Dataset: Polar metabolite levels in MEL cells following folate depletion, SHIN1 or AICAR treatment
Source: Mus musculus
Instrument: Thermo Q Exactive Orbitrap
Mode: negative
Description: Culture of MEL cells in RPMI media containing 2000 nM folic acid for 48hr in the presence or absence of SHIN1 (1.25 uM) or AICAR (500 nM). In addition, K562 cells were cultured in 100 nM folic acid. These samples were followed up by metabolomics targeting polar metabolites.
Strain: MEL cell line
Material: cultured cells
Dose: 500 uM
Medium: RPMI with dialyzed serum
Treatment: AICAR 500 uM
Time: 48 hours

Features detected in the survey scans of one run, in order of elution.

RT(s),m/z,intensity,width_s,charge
535,183.041,1.3e5,14,-
535,302.100,1.2e5,9,-
535,516.120,1.1e5,11,-
535,832.302,1.1e5,9,-
535,400.119,1.0e5,9,-
535,332.111,1.0e5,14,-
535,215.056,8.2e4,14,-
537,192.988,1.0e6,16,-
537,241.072,7.1e5,14,-
537,422.143,7.0e5,11,-
537,152.996,6.9e5,16,-
537,387.154,6.5e5,9,-
537,195.051,6.4e5,14,-
537,181.027,5.9e5,14,-
537,328.116,5.1e5,14,-
537,436.159,4.0e5,18,-
537,442.124,3.5e5,16,-
537,132.868,3.2e5,16,-
537,575.199,2.6e5,11,-
537,215.019,2.4e5,16,-
537,664.118,2.1e5,14,-
537,345.143,2.0e5,9,-
537,219.004,2.0e5,14,-
537,282.091,1.7e5,14,-
537,165.031,1.7e5,16,-
537,360.069,1.5e5,16,-
537,346.127,1.3e5,11,-
537,301.077,1.2e5,9,-
537,185.009,1.0e5,36,-
537,693.264,1.0e5,9,-
537,309.048,9.6e4,11,-
537,208.962,7.7e4,9,-
540,273.072,7.5e5,14,-
540,348.057,5.5e5,29,-
540,327.056,4.5e5,32,-
540,114.056,4.2e5,45,-
540,347.043,3.7e5,14,-
540,378.097,3.6e5,16,-
540,92.047,3.5e5,14,-
540,310.114,2.5e5,14,-
540,237.124,2.4e5,43,-
540,357.067,2.0e5,9,-
540,300.085,1.8e5,14,-
540,259.045,1.7e5,14,-
540,191.036,1.7e5,9,-
540,275.088,1.7e5,18,-
540,243.083,1.5e5,16,-
540,134.865,1.4e5,11,-
540,200.020,1.3e5,36,-
540,233.066,1.0e5,16,-
540,95.014,9.5e4,20,-
540,448.122,8.1e4,16,-
542,179.056,7.2e5,29,-
542,300.016,6.2e5,14,1
542,228.999,5.2e5,14,1
542,330.027,3.9e5,9,-
542,352.093,3.2e5,11,-
542,235.045,2.7e5,25,-
542,119.035,2.7e5,41,-
542,269.014,2.4e5,14,-
542,118.998,2.0e5,39,-
542,337.058,2.0e5,16,-
542,299.020,1.6e5,16,-
542,123.902,1.3e5,43,-
542,334.058,1.3e5,18,-
542,104.035,9.6e4,20,-
542,258.061,8.5e4,20,-
542,127.999,7.9e4,32,-
542,216.051,7.4e4,9,-
544,147.029,1.1e6,41,-
544,71.014,7.8e5,18,-
544,113.024,7.7e5,32,-
544,101.024,7.3e5,45,-
544,365.054,5.1e5,14,-
544,322.082,4.9e5,27,-
544,262.056,4.5e5,11,-
544,305.051,4.2e5,14,-
544,382.550,3.5e5,14,-
544,351.038,3.4e5,11,-
544,352.057,3.1e5,14,-
544,223.046,2.8e5,14,-
544,192.051,2.8e5,14,-
544,381.085,2.6e5,14,-
544,295.042,2.5e5,11,-
544,177.040,2.0e5,20,-
544,245.041,2.0e5,14,-
544,265.056,1.9e5,18,-
544,287.040,1.9e5,20,-
544,169.014,1.3e5,29,-
544,383.063,1.3e5,11,-
544,395.064,1.3e5,9,-
544,191.068,1.2e5,11,-
544,115.040,1.0e5,20,-
544,304.036,1.0e5,16,-
544,146.075,9.8e4,9,-
544,158.009,9.3e4,27,-
544,132.030,7.4e4,9,-
544,141.018,7.2e4,20,-
546,281.051,1.0e6,9,-
546,321.027,7.5e5,11,1
